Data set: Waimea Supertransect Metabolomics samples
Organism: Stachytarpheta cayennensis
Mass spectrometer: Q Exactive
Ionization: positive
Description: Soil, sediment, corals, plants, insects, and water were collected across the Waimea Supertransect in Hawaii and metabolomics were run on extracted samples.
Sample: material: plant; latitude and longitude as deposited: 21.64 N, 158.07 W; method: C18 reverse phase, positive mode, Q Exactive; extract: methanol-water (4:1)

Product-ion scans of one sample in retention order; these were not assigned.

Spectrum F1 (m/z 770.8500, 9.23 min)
strong (>30%): 90.977 158.964 226.951
medium (5-30%): 362.926 430.913
weak (<5%): 294.940

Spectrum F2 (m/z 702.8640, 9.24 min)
strong (>30%): 90.977 158.964 226.952
medium (5-30%): 362.926
weak (<5%): 294.939 430.915

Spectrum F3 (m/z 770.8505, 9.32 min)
strong (>30%): 90.977 158.964 226.952
medium (5-30%): 362.926 430.913
weak (<5%): 294.939

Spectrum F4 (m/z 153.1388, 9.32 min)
strong (>30%): 153.139
medium (5-30%): 89.003
weak (<5%): 79.997 88.005 98.008 101.012 112.018 117.960 135.970 140.976

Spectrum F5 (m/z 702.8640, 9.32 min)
strong (>30%): 90.977 158.964 226.952
medium (5-30%): 362.927
weak (<5%): 430.917

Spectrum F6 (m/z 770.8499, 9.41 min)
strong (>30%): 90.977 158.964 226.952
medium (5-30%): 362.926 430.915
weak (<5%): 77.057 294.939 308.222 365.435 534.461

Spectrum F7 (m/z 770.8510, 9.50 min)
strong (>30%): 90.977 158.964 226.952
medium (5-30%): 362.927 430.914
weak (<5%): 294.940

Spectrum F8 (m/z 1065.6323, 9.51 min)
strong (>30%): 810.416
medium (5-30%): 232.133 234.149 300.120 301.153 360.142 373.210 459.245 460.194 579.787

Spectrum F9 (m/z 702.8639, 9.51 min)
strong (>30%): 90.977 158.964 226.952
medium (5-30%): 362.926 430.916
weak (<5%): 294.939

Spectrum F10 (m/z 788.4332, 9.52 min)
strong (>30%): 214.123 232.133
medium (5-30%): 156.102 161.060 163.076 203.071 274.145 292.155 360.182 545.322

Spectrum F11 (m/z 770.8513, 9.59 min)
strong (>30%): 90.977 158.964 226.952
medium (5-30%): 362.927 430.914
weak (<5%): 294.940

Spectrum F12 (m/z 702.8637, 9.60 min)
strong (>30%): 90.977 158.964 226.952
medium (5-30%): 362.926 430.913
weak (<5%): 294.939

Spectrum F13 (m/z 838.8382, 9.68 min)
strong (>30%): 158.964 226.952
medium (5-30%): 90.977 362.926 430.914
weak (<5%): 294.939

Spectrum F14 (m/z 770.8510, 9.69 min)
strong (>30%): 90.977 158.964 226.952
medium (5-30%): 362.926 430.913
weak (<5%): 294.939

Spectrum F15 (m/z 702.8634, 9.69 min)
strong (>30%): 90.977 158.964 226.952
medium (5-30%): 362.926
weak (<5%): 294.938 430.913

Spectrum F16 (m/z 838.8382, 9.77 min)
strong (>30%): 158.964 226.952
medium (5-30%): 90.977 362.927 430.914
weak (<5%): 294.938

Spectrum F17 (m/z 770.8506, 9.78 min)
strong (>30%): 90.977 158.964 226.952
medium (5-30%): 362.926 430.915
weak (<5%): 294.939

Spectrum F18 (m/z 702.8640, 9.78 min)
strong (>30%): 90.977 158.964 226.952
medium (5-30%): 362.927
weak (<5%): 294.938 430.913

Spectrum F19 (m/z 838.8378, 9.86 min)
strong (>30%): 158.964 226.952
medium (5-30%): 90.977 362.926 430.914
weak (<5%): 294.939

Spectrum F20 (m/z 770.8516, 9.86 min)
strong (>30%): 90.977 158.964 226.952
medium (5-30%): 362.927 430.914
weak (<5%): 294.939

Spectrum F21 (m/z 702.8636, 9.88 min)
strong (>30%): 90.977 158.964 226.952
medium (5-30%): 362.926
weak (<5%): 294.939 430.913

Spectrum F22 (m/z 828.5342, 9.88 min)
strong (>30%): 378.261 478.315 828.535
medium (5-30%): 216.923 226.951 279.193 301.152 373.210 645.451
weak (<5%): 178.084

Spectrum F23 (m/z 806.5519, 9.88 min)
strong (>30%): 278.248 306.243 591.437
medium (5-30%): 126.092 156.102 406.295 623.465
weak (<5%): 310.274 338.270 385.270

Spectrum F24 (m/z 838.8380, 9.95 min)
strong (>30%): 90.977 158.964 226.952
medium (5-30%): 362.927 430.914
weak (<5%): 294.939

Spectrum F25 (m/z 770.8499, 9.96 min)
strong (>30%): 90.977 158.964 226.952
medium (5-30%): 362.927 430.914
weak (<5%): 294.938

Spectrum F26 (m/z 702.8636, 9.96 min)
strong (>30%): 90.977 158.964 226.952
medium (5-30%): 362.926
weak (<5%): 294.939 430.914

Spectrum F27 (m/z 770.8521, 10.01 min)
strong (>30%): 90.977 158.964 226.952
medium (5-30%): 362.926 430.914
weak (<5%): 294.940

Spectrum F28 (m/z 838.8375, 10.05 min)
strong (>30%): 90.977 158.964 226.952
medium (5-30%): 362.926 430.914
weak (<5%): 294.939

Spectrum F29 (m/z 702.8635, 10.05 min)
strong (>30%): 90.977 158.964 226.952
medium (5-30%): 362.926
weak (<5%): 294.939 430.913

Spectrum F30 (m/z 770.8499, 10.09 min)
strong (>30%): 90.977 158.964 226.952
medium (5-30%): 362.926 430.914
weak (<5%): 294.940
